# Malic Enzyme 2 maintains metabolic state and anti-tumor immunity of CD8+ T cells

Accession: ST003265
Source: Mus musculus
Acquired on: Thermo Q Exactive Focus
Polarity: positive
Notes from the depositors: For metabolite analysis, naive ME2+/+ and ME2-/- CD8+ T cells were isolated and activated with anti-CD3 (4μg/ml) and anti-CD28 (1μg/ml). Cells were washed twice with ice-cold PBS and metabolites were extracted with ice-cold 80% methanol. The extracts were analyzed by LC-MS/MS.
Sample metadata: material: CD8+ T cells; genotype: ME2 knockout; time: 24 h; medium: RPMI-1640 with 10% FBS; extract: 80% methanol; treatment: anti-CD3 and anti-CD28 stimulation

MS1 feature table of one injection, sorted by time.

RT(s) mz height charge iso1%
1513 256.263 4.9e5 - -
1513 364.342 1.2e5 - -
1513 221.089 1.1e5 - -
1514 357.347 3.0e5 - -
1514 330.337 2.8e5 - -
1514 228.232 2.6e5 - -
1514 288.290 2.1e5 - -
1514 305.264 1.3e5 - -
1514 404.236 1.2e5 - -
1514 710.186 1.2e5 - -
1515 368.259 6.4e5 1 18
1515 346.277 5.8e5 1 23
1515 304.230 4.9e5 - -
1515 284.295 4.3e5 - -
1515 246.243 3.5e5 - -
1515 328.267 3.4e5 - -
1515 200.201 1.7e5 - -
1516 336.326 5.0e5 - -
1516 280.263 4.4e5 - -
1516 310.310 3.7e5 - -
1516 381.297 3.1e5 - -
1516 244.191 2.9e5 - -
1516 971.068 2.4e5 - -
1516 970.816 2.3e5 - -
1516 198.185 2.2e5 - -
1516 383.400 2.0e5 - -
1516 972.649 1.7e5 - -
1516 109.101 1.7e5 - -
1516 972.397 1.6e5 3 124
1516 191.143 1.5e5 - -
1516 957.172 1.4e5 - -
1516 255.232 1.4e5 - -
1516 193.159 1.2e5 - -
1516 208.169 1.2e5 - -
1517 391.284 1.6e6 1 27
1517 413.266 7.2e5 1 24
1517 280.162 5.0e5 - -
1517 125.107 2.7e5 - -
1517 970.983 2.4e5 - -
1517 675.676 2.3e5 - -
1517 122.096 1.7e5 - -
1517 173.132 1.6e5 - -
1517 907.001 1.5e5 - -
1517 266.172 1.4e5 - -
1517 206.089 1.3e5 - -
1517 207.149 1.3e5 - -
1518 228.196 1.0e6 1 16
1518 226.180 5.1e5 - -
1518 321.315 3.8e5 - -
1518 209.153 3.2e5 - -
1518 262.238 2.4e5 - -
1518 376.298 1.8e5 - -
1518 441.297 1.6e5 - -
1518 175.087 2.0e5 - -
1518 340.357 1.4e5 - -
1518 101.107 1.1e5 - -
1519 290.269 4.4e5 - -
1519 179.118 3.1e5 - -
1519 419.315 2.9e5 - -
1519 211.169 1.3e5 - -
1520 366.373 2.3e5 - -
1520 299.058 1.7e5 - -
1521 217.107 3.4e5 - -
1522 358.368 5.3e5 1 27
1523 156.138 5.0e5 - -
1523 296.258 1.3e5 - -
1523 272.258 1.2e5 - -
1523 302.245 1.2e5 - -
1524 80.049 1.2e6 - -
1524 218.211 3.8e5 - -
1524 155.107 1.4e5 - -
1524 149.128 1.1e5 - -
1524 333.263 1.1e5 - -
1525 161.071 8.7e5 - -
1525 169.076 5.8e5 - -
1525 972.564 1.8e5 - -
1525 369.263 1.1e5 - -
1526 167.154 2.7e5 - -
1526 276.196 2.1e5 - -
1526 210.160 1.6e5 - -
1526 394.353 1.3e5 - -
1526 293.208 1.2e5 - -
1526 313.235 1.1e5 - -
1527 316.188 2.4e5 - -
1527 357.261 1.1e5 - -
1528 501.199 1.2e5 - -
1529 308.279 1.9e5 - -
1529 142.123 1.8e5 - -
1529 286.220 1.1e5 - -
1529 366.321 1.2e5 - -
1530 311.219 1.2e5 - -
1530 219.174 1.1e5 - -
1531 847.295 1.2e5 - -
1531 339.167 1.2e5 - -
1532 227.200 5.1e5 - -
1532 217.107 3.2e5 - -
1532 98.984 2.8e5 - -
1532 350.326 2.2e5 - -
1532 153.139 1.9e5 - -
1533 321.240 2.5e5 - -
